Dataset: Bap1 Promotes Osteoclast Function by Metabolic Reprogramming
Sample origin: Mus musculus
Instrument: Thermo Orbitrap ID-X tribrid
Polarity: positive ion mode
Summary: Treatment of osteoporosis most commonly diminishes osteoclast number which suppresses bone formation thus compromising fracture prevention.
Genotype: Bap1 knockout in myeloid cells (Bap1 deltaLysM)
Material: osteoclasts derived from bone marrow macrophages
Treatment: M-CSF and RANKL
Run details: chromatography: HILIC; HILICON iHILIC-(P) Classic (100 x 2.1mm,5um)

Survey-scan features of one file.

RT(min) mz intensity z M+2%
8.18 397.261 1.7e4 2 -
8.18 133.097 1.1e4 - -
8.18 822.760 1.1e4 2 -
8.18 705.794 9.3e3 - -
8.18 111.080 9.0e3 - -
8.18 75.100 8.0e3 - -
8.18 135.067 7.5e3 - -
8.18 94.065 6.9e3 - -
8.21 356.076 1.3e5 1 -
8.21 948.459 3.5e4 - -
8.21 948.710 2.7e4 - -
8.21 355.019 1.7e4 - -
8.21 811.106 1.0e4 - -
8.21 95.086 6.9e3 - -
8.21 193.134 4.8e3 - -
8.24 353.211 1.6e4 2 -
8.24 400.244 1.5e4 - -
8.24 84.081 1.4e4 - -
8.24 365.207 1.1e4 - -
8.24 612.128 9.5e3 - -
8.24 351.225 9.4e3 - -
8.24 109.101 6.9e3 - -
8.24 169.134 6.5e3 - -
8.24 173.128 6.4e3 - -
8.24 153.091 6.3e3 - -
8.24 816.251 4.1e3 - -
8.27 186.160 8.9e4 1 -
8.27 213.098 5.8e4 - -
8.27 279.686 4.2e4 2 -
8.27 302.146 1.1e4 - -
8.27 707.358 1.0e4 - -
8.27 133.080 8.8e3 - -
8.27 78.897 8.6e3 - -
8.27 707.788 8.1e3 - -
8.27 699.357 7.0e3 - -
8.27 313.176 6.4e3 - -
8.27 155.118 6.4e3 - -
8.27 212.101 6.2e3 - -
8.27 78.913 6.0e3 - -
8.27 699.503 5.8e3 - -
